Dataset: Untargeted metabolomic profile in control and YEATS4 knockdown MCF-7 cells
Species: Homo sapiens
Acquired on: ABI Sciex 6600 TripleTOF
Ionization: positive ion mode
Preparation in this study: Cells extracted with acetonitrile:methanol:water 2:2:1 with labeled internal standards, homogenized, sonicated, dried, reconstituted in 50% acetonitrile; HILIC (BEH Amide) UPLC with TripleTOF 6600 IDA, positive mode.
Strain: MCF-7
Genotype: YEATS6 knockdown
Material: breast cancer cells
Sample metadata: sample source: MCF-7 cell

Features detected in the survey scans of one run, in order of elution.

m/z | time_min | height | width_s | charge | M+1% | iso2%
353.950 | 5.32 | 1.7e3 | 11 | - | - | -
129.070 | 5.32 | 1.6e3 | 5 | - | - | -
86.099 | 5.32 | 1.6e3 | 12 | - | - | -
345.029 | 5.32 | 1.4e3 | 11 | - | - | -
400.234 | 5.32 | 1.4e3 | 8 | 1 | 25 | -
741.778 | 5.34 | 1.0e4 | 3 | 2 | 68 | -
807.859 | 5.34 | 8.1e3 | 3 | 2 | 71 | -
136.066 | 5.34 | 7.9e3 | 12 | - | - | -
250.997 | 5.34 | 4.4e3 | 10 | - | - | -
123.059 | 5.34 | 4.4e3 | 12 | - | - | -
305.136 | 5.34 | 3.9e3 | 16 | - | - | -
389.218 | 5.34 | 2.9e3 | 4 | - | - | -
295.141 | 5.34 | 2.3e3 | 5 | - | - | -
684.842 | 5.34 | 1.9e3 | 3 | 2 | 66 | -
818.851 | 5.34 | 1.9e3 | 3 | 2 | 87 | -
217.115 | 5.34 | 1.8e3 | 5 | - | - | -
378.147 | 5.34 | 1.5e3 | 4 | - | - | -
147.084 | 5.34 | 1.4e3 | 11 | - | - | -
606.196 | 5.35 | 6.7e3 | 3 | 2 | 55 | -
149.028 | 5.35 | 6.0e3 | 25 | - | - | -
289.060 | 5.35 | 5.5e3 | 10 | 1 | 14 | -
259.150 | 5.35 | 4.9e3 | 3 | - | - | -
733.791 | 5.35 | 4.3e3 | 4 | 2 | 72 | -
714.815 | 5.35 | 3.7e3 | 3 | 2 | 73 | -
128.074 | 5.35 | 2.1e3 | 9 | - | - | -
799.871 | 5.35 | 1.8e3 | 4 | 2 | 76 | -
327.019 | 5.35 | 1.8e3 | 12 | - | - | -
1135.474 | 5.36 | 7.9e3 | 3 | 1 | 51 | 26
502.126 | 5.36 | 6.6e3 | 4 | 1 | 23 | -
245.159 | 5.36 | 6.6e3 | 4 | 1 | 11 | -
438.191 | 5.36 | 4.1e3 | 3 | 1 | 19 | -
1028.417 | 5.36 | 3.7e3 | 3 | - | - | -
936.496 | 5.36 | 2.9e3 | 3 | 1 | 47 | -
598.210 | 5.36 | 2.8e3 | 3 | 2 | 66 | -
703.821 | 5.36 | 2.7e3 | 4 | 2 | 73 | -
558.094 | 5.36 | 2.2e3 | 3 | - | - | -
494.293 | 5.36 | 1.6e3 | 4 | - | - | -
990.460 | 5.36 | 1.5e3 | 4 | 1 | 46 | -
184.079 | 5.38 | 7.9e3 | 11 | 1 | 6 | -
241.164 | 5.38 | 6.4e3 | 24 | - | - | -
156.082 | 5.38 | 5.1e3 | 5 | - | - | -
579.230 | 5.38 | 4.7e3 | 4 | 1 | 29 | -
92.018 | 5.38 | 4.1e3 | 3 | - | - | -
1097.519 | 5.38 | 3.6e3 | 3 | 1 | 54 | 18
568.237 | 5.38 | 2.9e3 | 3 | - | - | -
375.114 | 5.38 | 2.6e3 | 8 | 1 | 21 | -
234.141 | 5.38 | 2.4e3 | 3 | - | - | -
160.102 | 5.38 | 2.3e3 | 9 | - | - | -
161.098 | 5.38 | 2.2e3 | 4 | - | - | -
248.133 | 5.38 | 2.2e3 | 3 | - | - | -
399.161 | 5.38 | 2.2e3 | 3 | - | - | -
144.070 | 5.38 | 1.9e3 | 3 | - | - | -
369.228 | 5.38 | 1.8e3 | 4 | - | - | -
446.154 | 5.38 | 1.8e3 | 5 | 1 | 29 | -
198.095 | 5.38 | 1.7e3 | 3 | - | - | -
898.538 | 5.38 | 1.5e3 | 3 | - | - | -
68.051 | 5.39 | 9.9e3 | 4 | - | - | -
175.125 | 5.39 | 7.9e3 | 5 | - | - | -
188.030 | 5.39 | 5.1e3 | 4 | - | - | -
443.230 | 5.39 | 3.7e3 | 3 | - | - | -
155.086 | 5.39 | 3.0e3 | 3 | - | - | -
481.189 | 5.39 | 2.7e3 | 3 | - | - | -
213.131 | 5.39 | 2.0e3 | 13 | - | - | -
500.291 | 5.39 | 1.5e3 | 4 | - | - | -
217.057 | 5.41 | 1.0e4 | 3 | - | - | -
464.279 | 5.41 | 4.4e3 | 4 | - | - | -
128.006 | 5.41 | 3.5e3 | 4 | - | - | -
169.035 | 5.41 | 2.0e3 | 3 | - | - | -
215.147 | 5.42 | 3.6e3 | 20 | 1 | 20 | -
178.092 | 5.42 | 3.5e3 | 6 | - | - | -
143.123 | 5.42 | 2.6e3 | 2 | - | - | -
295.114 | 5.42 | 1.8e3 | 4 | - | - | -
285.139 | 5.43 | 1.0e4 | 4 | - | - | -
212.043 | 5.43 | 6.2e3 | 4 | - | - | -
87.058 | 5.43 | 3.0e3 | 5 | - | - | -
208.177 | 5.43 | 2.7e3 | 23 | - | - | -
323.094 | 5.43 | 2.6e3 | 5 | - | - | -
192.022 | 5.43 | 2.2e3 | 5 | - | - | -
218.147 | 5.43 | 1.7e3 | 4 | - | - | -
339.068 | 5.43 | 1.7e3 | 3 | - | - | -
242.166 | 5.43 | 1.4e3 | 7 | - | - | -
525.305 | 5.44 | 1.2e4 | 3 | - | - | -
301.113 | 5.44 | 1.1e4 | 4 | - | - | -
432.187 | 5.44 | 9.7e3 | 3 | - | - | -
825.415 | 5.44 | 9.0e3 | 3 | 1 | 42 | 26
131.683 | 5.44 | 7.9e3 | 5 | - | - | -
563.260 | 5.44 | 6.4e3 | 3 | - | - | -
394.230 | 5.44 | 5.6e3 | 3 | 1 | 25 | -
416.214 | 5.44 | 5.5e3 | 3 | - | - | -
694.341 | 5.44 | 5.4e3 | 3 | 1 | 37 | 11
678.241 | 5.44 | 2.7e3 | 3 | - | - | -
678.366 | 5.44 | 2.4e3 | 3 | - | - | -
374.070 | 5.44 | 1.4e3 | 2 | - | - | -
285.023 | 5.45 | 7.7e3 | 3 | - | - | -
91.060 | 5.45 | 5.6e3 | 6 | 1 | 15 | -
205.093 | 5.45 | 4.0e3 | 23 | - | - | -
269.049 | 5.45 | 3.6e3 | 4 | - | - | -
330.152 | 5.45 | 2.8e3 | 5 | 1 | 26 | -
547.289 | 5.45 | 2.7e3 | 3 | - | - | -
88.089 | 5.45 | 1.9e3 | 3 | - | - | -
585.131 | 5.45 | 1.7e3 | 3 | - | - | -
569.157 | 5.45 | 1.6e3 | 3 | - | - | -
307.007 | 5.45 | 1.6e3 | 3 | - | - | -
536.187 | 5.46 | 2.2e3 | 27 | 1 | 46 | 47
513.148 | 5.46 | 2.1e3 | 3 | - | - | -
290.063 | 5.46 | 1.7e3 | 2 | - | - | -
115.054 | 5.46 | 6.4e3 | 5 | - | - | -
158.122 | 5.46 | 4.9e3 | 5 | - | - | -
249.165 | 5.46 | 2.8e3 | 4 | - | - | -
207.996 | 5.46 | 2.6e3 | 5 | - | - | -
172.036 | 5.46 | 1.7e3 | 4 | - | - | -
152.027 | 5.47 | 7.4e3 | 5 | - | - | -
148.047 | 5.47 | 5.9e3 | 4 | - | - | -
672.383 | 5.47 | 4.1e3 | 2 | - | - | -
279.170 | 5.47 | 4.0e3 | 23 | - | - | -
227.087 | 5.47 | 3.9e3 | 2 | - | - | -
916.401 | 5.47 | 3.9e3 | 1 | - | - | -
217.115 | 5.47 | 1.4e3 | 5 | - | - | -
189.130 | 5.48 | 1.1e4 | 3 | - | - | -
233.052 | 5.48 | 9.7e3 | 3 | - | - | -
750.336 | 5.48 | 8.9e3 | 3 | - | - | -
299.064 | 5.48 | 8.5e3 | 3 | - | - | -
739.342 | 5.48 | 7.6e3 | 3 | 1 | 42 | -
184.079 | 5.48 | 7.2e3 | 3 | - | - | -
274.103 | 5.48 | 4.9e3 | 3 | - | - | -
720.865 | 5.48 | 4.7e3 | 2 | - | - | -
174.013 | 5.48 | 3.9e3 | 3 | - | - | -
761.325 | 5.48 | 2.5e3 | 3 | - | - | -
218.041 | 5.48 | 2.3e3 | 3 | - | - | -
900.419 | 5.48 | 2.1e3 | 3 | - | - | -
136.052 | 5.50 | 1.1e4 | 7 | - | - | -
84.047 | 5.50 | 1.1e4 | 4 | - | - | -
742.347 | 5.50 | 9.5e3 | 3 | 2 | 69 | -
171.082 | 5.50 | 8.6e3 | 3 | - | - | -
180.008 | 5.50 | 6.6e3 | 3 | - | - | -
175.125 | 5.50 | 6.4e3 | 3 | - | - | -
211.113 | 5.50 | 5.4e3 | 3 | - | - | -
147.081 | 5.50 | 5.4e3 | 3 | - | - | -
722.205 | 5.50 | 4.8e3 | 2 | - | - | -
70.067 | 5.50 | 4.3e3 | 3 | - | - | -
156.082 | 5.50 | 3.5e3 | 3 | - | - | -
176.046 | 5.50 | 3.2e3 | 3 | - | - | -
110.074 | 5.50 | 2.7e3 | 3 | - | - | -
823.864 | 5.50 | 2.3e3 | 3 | - | - | -
335.108 | 5.51 | 1.4e4 | 3 | - | - | -
230.195 | 5.51 | 3.3e3 | 3 | - | - | -
141.989 | 5.52 | 1.4e4 | 3 | - | - | -
373.995 | 5.52 | 9.3e3 | 3 | - | - | -
168.952 | 5.52 | 8.5e3 | 3 | - | - | -
223.996 | 5.52 | 7.3e3 | 3 | - | - | -
246.042 | 5.54 | 1.4e4 | 4 | - | - | -
274.922 | 5.54 | 1.2e4 | 3 | - | - | -
256.024 | 5.54 | 8.6e3 | 8 | - | - | -
357.077 | 5.54 | 6.1e3 | 3 | - | - | -
361.994 | 5.54 | 4.1e3 | 7 | - | - | -
279.987 | 5.54 | 3.8e3 | 3 | - | - | -
518.005 | 5.54 | 3.2e3 | 3 | - | - | -
538.007 | 5.54 | 3.0e3 | 7 | - | - | -
492.062 | 5.55 | 1.5e4 | 6 | - | - | -
321.999 | 5.55 | 1.2e4 | 7 | - | - | -
410.056 | 5.55 | 1.1e4 | 6 | - | - | -
430.122 | 5.55 | 8.0e3 | 4 | - | - | -
404.005 | 5.55 | 7.5e3 | 7 | - | - | -
200.076 | 5.55 | 5.9e3 | 4 | - | - | -
216.030 | 5.55 | 3.9e3 | 7 | - | - | -
620.014 | 5.55 | 2.9e3 | 7 | - | - | -
514.045 | 5.55 | 2.1e3 | 5 | - | - | -
266.107 | 5.56 | 1.2e4 | 4 | - | - | -
522.452 | 5.56 | 4.5e3 | 6 | - | - | -
976.947 | 5.56 | 4.3e3 | 6 | - | - | -
348.115 | 5.56 | 3.0e3 | 4 | - | - | -
705.987 | 5.56 | 2.9e3 | 7 | - | - | -
869.997 | 5.56 | 2.2e3 | 7 | - | - | -
544.056 | 5.58 | 1.5e4 | 5 | 1 | 18 | -
622.978 | 5.58 | 1.4e4 | 6 | 1 | 19 | -
728.947 | 5.58 | 1.2e4 | 6 | 1 | 22 | -
462.050 | 5.58 | 1.1e4 | 6 | - | - | -
656.074 | 5.58 | 9.8e3 | 5 | - | - | -
626.065 | 5.58 | 9.8e3 | 5 | - | - | -
650.523 | 5.58 | 9.4e3 | 4 | 2 | 51 | -
809.475 | 5.58 | 7.7e3 | 5 | - | - | -
708.069 | 5.58 | 7.6e3 | 5 | 1 | 36 | -
1014.495 | 5.58 | 5.9e3 | 4 | - | - | -
563.456 | 5.58 | 5.9e3 | 4 | - | - | -
872.083 | 5.58 | 5.6e3 | 4 | 1 | 42 | -
820.092 | 5.58 | 5.4e3 | 4 | - | - | -
657.441 | 5.58 | 4.7e3 | 5 | - | - | -
902.096 | 5.58 | 4.1e3 | 4 | - | - | -
597.534 | 5.58 | 3.9e3 | 4 | - | - | -
606.493 | 5.58 | 3.7e3 | 4 | - | - | -
380.044 | 5.58 | 3.6e3 | 6 | - | - | -
565.487 | 5.58 | 3.6e3 | 4 | - | - | -
1084.518 | 5.58 | 3.6e3 | 3 | - | - | -
1161.467 | 5.58 | 3.2e3 | 3 | 2 | 124 | -
524.483 | 5.58 | 3.2e3 | 5 | - | - | -
647.492 | 5.58 | 3.1e3 | 3 | - | - | -
618.470 | 5.58 | 2.8e3 | 3 | - | - | -
782.488 | 5.58 | 2.6e3 | 4 | - | - | -
608.014 | 5.58 | 2.2e3 | 6 | - | - | -
1036.967 | 5.58 | 2.1e3 | 5 | - | - | -
849.977 | 5.59 | 1.5e4 | 4 | 2 | 57 | -
920.006 | 5.59 | 1.5e4 | 4 | 1 | 33 | -
779.953 | 5.59 | 1.5e4 | 4 | 1 | 24 | -
738.949 | 5.59 | 1.5e4 | 4 | 2 | 45 | -
539.494 | 5.59 | 1.5e4 | 4 | - | - | -
996.952 | 5.59 | 1.5e4 | 4 | 1 | 26 | -
879.001 | 5.59 | 1.4e4 | 4 | 2 | 72 | -
580.496 | 5.59 | 1.4e4 | 4 | 2 | 37 | -
697.946 | 5.59 | 1.4e4 | 5 | 1 | 31 | -
574.936 | 5.59 | 1.4e4 | 6 | - | - | -
773.033 | 5.59 | 1.4e4 | 3 | 2 | 60 | -
391.010 | 5.59 | 1.3e4 | 6 | - | - | -
656.943 | 5.59 | 1.3e4 | 5 | - | - | -
951.010 | 5.59 | 1.3e4 | 4 | 1 | 25 | -
814.038 | 5.59 | 1.3e4 | 4 | 2 | 55 | -
1078.957 | 5.59 | 1.3e4 | 4 | 1 | 38 | -
1160.966 | 5.59 | 1.2e4 | 4 | 1 | 32 | -
931.987 | 5.59 | 1.2e4 | 4 | 2 | 59 | -
715.487 | 5.59 | 1.2e4 | 4 | 2 | 49 | -
974.968 | 5.59 | 1.2e4 | 6 | 1 | 27 | -
468.966 | 5.59 | 1.2e4 | 5 | 2 | 29 | -
902.964 | 5.59 | 1.2e4 | 4 | 1 | 22 | -
861.959 | 5.59 | 1.2e4 | 4 | 1 | 24 | -
621.499 | 5.59 | 1.2e4 | 4 | - | - | -
1195.051 | 5.59 | 1.1e4 | 4 | - | - | -
961.006 | 5.59 | 1.1e4 | 4 | 2 | 70 | -
743.001 | 5.59 | 1.1e4 | 5 | - | - | -
1002.015 | 5.59 | 1.1e4 | 4 | 2 | 60 | -
873.941 | 5.59 | 1.1e4 | 4 | 1 | 29 | -
908.023 | 5.59 | 1.1e4 | 4 | 2 | 56 | -
984.969 | 5.59 | 1.0e4 | 4 | - | - | -
896.046 | 5.59 | 1.0e4 | 4 | - | - | -
592.478 | 5.59 | 1.0e4 | 5 | 2 | 39 | -
943.969 | 5.59 | 1.0e4 | 4 | 2 | 59 | -
756.490 | 5.59 | 9.9e3 | 4 | 2 | 45 | -
486.013 | 5.59 | 9.9e3 | 7 | - | - | -
1013.993 | 5.59 | 9.9e3 | 4 | - | - | -
786.996 | 5.59 | 9.5e3 | 6 | 1 | 28 | -
551.474 | 5.59 | 9.2e3 | 5 | 2 | 38 | -
978.053 | 5.59 | 8.9e3 | 4 | - | - | -
727.471 | 5.59 | 8.7e3 | 4 | - | - | -
686.469 | 5.59 | 8.5e3 | 3 | - | - | -
838.498 | 5.59 | 8.4e3 | 4 | - | - | -
1171.084 | 5.59 | 8.4e3 | 4 | - | - | -
785.511 | 5.59 | 8.2e3 | 4 | - | - | -
1084.021 | 5.59 | 8.1e3 | 3 | - | - | -
645.462 | 5.59 | 8.0e3 | 5 | 2 | 126 | -
1025.973 | 5.59 | 7.7e3 | 4 | - | - | -
738.083 | 5.59 | 7.6e3 | 5 | - | - | -
892.961 | 5.59 | 7.5e3 | 6 | 1 | 28 | -
1033.016 | 5.59 | 7.4e3 | 4 | 1 | 34 | -
1043.014 | 5.59 | 7.2e3 | 3 | - | - | -
1056.974 | 5.59 | 6.8e3 | 5 | - | - | -
990.032 | 5.59 | 6.7e3 | 3 | 2 | 70 | -
1037.953 | 5.59 | 6.7e3 | 3 | 1 | 42 | -
1096.001 | 5.59 | 6.7e3 | 4 | - | - | -
867.519 | 5.59 | 6.5e3 | 4 | - | - | -
1066.977 | 5.59 | 6.5e3 | 4 | - | - | -
1107.977 | 5.59 | 6.4e3 | 3 | - | - | -
973.489 | 5.59 | 6.3e3 | 4 | 2 | 173 | -
1189.986 | 5.59 | 6.1e3 | 3 | - | - | -
821.456 | 5.59 | 6.1e3 | 5 | 2 | 71 | -
920.504 | 5.59 | 6.1e3 | 4 | 2 | 81 | -
1148.984 | 5.59 | 6.0e3 | 4 | - | - | -
439.944 | 5.59 | 6.0e3 | 6 | - | - | -
855.543 | 5.59 | 6.0e3 | 3 | - | - | -
891.483 | 5.59 | 5.8e3 | 4 | - | - | -
790.078 | 5.59 | 5.7e3 | 4 | - | - | -
825.007 | 5.59 | 5.6e3 | 4 | - | - | -
985.470 | 5.59 | 5.5e3 | 4 | - | - | -
862.459 | 5.59 | 5.4e3 | 5 | 2 | 54 | -
903.464 | 5.59 | 5.2e3 | 4 | - | - | -
780.455 | 5.59 | 5.2e3 | 5 | 2 | 68 | -
938.905 | 5.59 | 5.1e3 | 6 | - | - | -
874.442 | 5.59 | 5.0e3 | 4 | 2 | 62 | -
907.012 | 5.59 | 4.9e3 | 4 | - | - | -
1055.499 | 5.59 | 4.8e3 | 4 | 2 | 156 | -
698.444 | 5.59 | 4.6e3 | 5 | 2 | 95 | -
1026.475 | 5.59 | 4.5e3 | 4 | - | - | -
594.506 | 5.59 | 4.2e3 | 4 | - | - | -
984.106 | 5.59 | 4.2e3 | 4 | - | - | -
427.967 | 5.59 | 4.2e3 | 7 | - | - | -
1060.057 | 5.59 | 4.1e3 | 3 | - | - | -
1096.500 | 5.59 | 4.1e3 | 3 | - | - | -
680.905 | 5.59 | 4.1e3 | 6 | - | - | -
1131.945 | 5.59 | 4.0e3 | 3 | - | - | -
997.453 | 5.59 | 4.0e3 | 4 | 2 | 96 | -
1067.479 | 5.59 | 4.0e3 | 4 | - | - | -
954.091 | 5.59 | 3.9e3 | 4 | - | - | -
353.019 | 5.59 | 3.9e3 | 6 | - | - | -
1149.483 | 5.59 | 3.8e3 | 3 | - | - | -
915.446 | 5.59 | 3.8e3 | 5 | 2 | 145 | -
635.514 | 5.59 | 3.7e3 | 3 | - | - | -
1137.510 | 5.59 | 3.6e3 | 3 | 2 | 134 | -
1090.941 | 5.59 | 3.6e3 | 4 | - | - | -
792.437 | 5.59 | 3.6e3 | 5 | - | - | -
870.981 | 5.59 | 3.6e3 | 6 | - | - | -
956.448 | 5.59 | 3.5e3 | 4 | 2 | 72 | -
268.189 | 5.59 | 3.5e3 | 4 | - | - | -
451.930 | 5.59 | 3.3e3 | 7 | - | - | -
1120.462 | 5.59 | 3.3e3 | 3 | - | - | -
1172.952 | 5.59 | 3.2e3 | 4 | - | - | -
700.478 | 5.59 | 3.1e3 | 4 | - | - | -
708.920 | 5.59 | 3.0e3 | 7 | - | - | -
1034.989 | 5.59 | 3.0e3 | 5 | - | - | -
710.427 | 5.59 | 2.8e3 | 5 | - | - | -
770.503 | 5.59 | 2.7e3 | 3 | - | - | -
741.483 | 5.59 | 2.6e3 | 4 | - | - | -
555.025 | 5.59 | 2.5e3 | 3 | - | - | -
509.013 | 5.59 | 2.4e3 | 7 | - | - | -
810.955 | 5.60 | 1.3e4 | 6 | 1 | 20 | -
533.932 | 5.60 | 1.2e4 | 6 | - | - | -
615.940 | 5.60 | 1.2e4 | 6 | 2 | 44 | -
704.987 | 5.60 | 1.1e4 | 5 | - | - | -
791.934 | 5.60 | 9.2e3 | 5 | - | - | -
684.955 | 5.60 | 7.7e3 | 7 | - | - | -
709.927 | 5.60 | 7.4e3 | 6 | - | - | -
955.950 | 5.60 | 7.1e3 | 4 | 1 | 35 | -
627.919 | 5.60 | 7.1e3 | 6 | 2 | 38 | -
766.961 | 5.60 | 6.2e3 | 6 | - | - | -
1102.923 | 5.60 | 5.7e3 | 4 | - | - | -
885.921 | 5.60 | 5.4e3 | 5 | - | - | -
1020.916 | 5.60 | 5.4e3 | 4 | - | - | -
1184.930 | 5.60 | 5.2e3 | 4 | - | - | -
803.915 | 5.60 | 5.1e3 | 5 | - | - | -
219.080 | 5.60 | 5.1e3 | 4 | - | - | -
1008.930 | 5.60 | 4.8e3 | 4 | - | - | -
1080.938 | 5.60 | 4.7e3 | 6 | - | - | -
967.926 | 5.60 | 4.6e3 | 4 | 2 | 58 | -
926.925 | 5.60 | 4.6e3 | 4 | - | - | -
721.909 | 5.60 | 4.5e3 | 6 | - | - | -
844.919 | 5.60 | 4.3e3 | 5 | - | - | -
1061.918 | 5.60 | 4.2e3 | 3 | - | - | -
833.438 | 5.60 | 4.2e3 | 5 | 2 | 162 | -
788.973 | 5.60 | 4.1e3 | 5 | - | - | -
952.990 | 5.60 | 4.1e3 | 6 | - | - | -
481.447 | 5.60 | 4.0e3 | 6 | - | - | -
534.431 | 5.60 | 3.9e3 | 6 | - | - | -
751.431 | 5.60 | 3.5e3 | 5 | - | - | -
284.984 | 5.60 | 3.3e3 | 7 | - | - | -
1038.459 | 5.60 | 3.3e3 | 4 | 2 | 86 | -
577.467 | 5.60 | 3.2e3 | 5 | - | - | -
536.464 | 5.60 | 3.2e3 | 5 | - | - | -
1058.957 | 5.60 | 3.2e3 | 6 | - | - | -
979.910 | 5.60 | 3.0e3 | 4 | - | - | -
930.976 | 5.60 | 3.0e3 | 5 | - | - | -
815.897 | 5.60 | 3.0e3 | 6 | - | - | -
229.001 | 5.60 | 2.9e3 | 6 | - | - | -
444.000 | 5.60 | 2.5e3 | 7 | - | - | -
587.417 | 5.60 | 2.1e3 | 6 | - | - | -
202.976 | 5.60 | 2.0e3 | 7 | - | - | -
458.965 | 5.61 | 1.5e4 | 7 | - | - | -
540.971 | 5.61 | 1.5e4 | 7 | 1 | 23 | -
602.949 | 5.61 | 1.3e4 | 7 | - | - | -
646.939 | 5.61 | 1.1e4 | 6 | - | - | -
376.957 | 5.61 | 1.1e4 | 7 | - | - | -
492.927 | 5.61 | 1.0e4 | 6 | 2 | 30 | -
62.983 | 5.61 | 6.6e3 | 9 | - | - | -
545.914 | 5.61 | 6.5e3 | 6 | - | - | -
481.944 | 5.61 | 6.3e3 | 8 | - | - | -
482.926 | 5.61 | 5.8e3 | 7 | - | - | -
564.934 | 5.61 | 5.8e3 | 7 | - | - | -
692.885 | 5.61 | 5.2e3 | 4 | - | - | -
856.899 | 5.61 | 5.0e3 | 6 | - | - | -
774.894 | 5.61 | 4.7e3 | 7 | - | - | -
639.901 | 5.61 | 4.5e3 | 6 | - | - | -
598.897 | 5.61 | 4.3e3 | 6 | - | - | -
451.924 | 5.61 | 4.2e3 | 6 | - | - | -
651.881 | 5.61 | 4.1e3 | 6 | - | - | -
792.927 | 5.61 | 4.1e3 | 6 | - | - | -
463.907 | 5.61 | 4.1e3 | 6 | - | - | -
752.910 | 5.61 | 4.0e3 | 7 | - | - | -
894.944 | 5.61 | 3.9e3 | 7 | - | - | -
790.927 | 5.61 | 3.8e3 | 7 | - | - | -
575.436 | 5.61 | 3.7e3 | 6 | - | - | -
916.923 | 5.61 | 3.6e3 | 6 | - | - | -
834.919 | 5.61 | 3.6e3 | 6 | - | - | -
762.911 | 5.61 | 3.6e3 | 7 | - | - | -
557.894 | 5.61 | 3.4e3 | 6 | - | - | -
410.923 | 5.61 | 3.2e3 | 6 | - | - | -
301.153 | 5.61 | 3.1e3 | 12 | - | - | -
998.929 | 5.61 | 3.0e3 | 6 | - | - | -
706.964 | 5.61 | 2.9e3 | 6 | - | - | -
669.425 | 5.61 | 2.5e3 | 5 | - | - | -
504.909 | 5.62 | 1.5e4 | 7 | - | - | -
438.935 | 5.62 | 1.3e4 | 8 | - | - | -
520.942 | 5.62 | 1.3e4 | 7 | - | - | -
210.964 | 5.62 | 1.2e4 | 8 | - | - | -
422.903 | 5.62 | 1.0e4 | 4 | - | - | -
446.864 | 5.62 | 8.8e3 | 3 | - | - | -
400.919 | 5.62 | 6.6e3 | 4 | - | - | -
344.998 | 5.62 | 6.4e3 | 9 | - | - | -
542.951 | 5.62 | 5.8e3 | 7 | - | - | -
460.944 | 5.62 | 5.8e3 | 7 | - | - | -
730.926 | 5.62 | 5.1e3 | 7 | - | - | -
648.919 | 5.62 | 4.9e3 | 7 | - | - | -
610.881 | 5.62 | 4.7e3 | 7 | - | - | -
624.957 | 5.62 | 4.5e3 | 7 | - | - | -
812.935 | 5.62 | 4.3e3 | 7 | - | - | -
528.871 | 5.62 | 4.0e3 | 3 | - | - | -
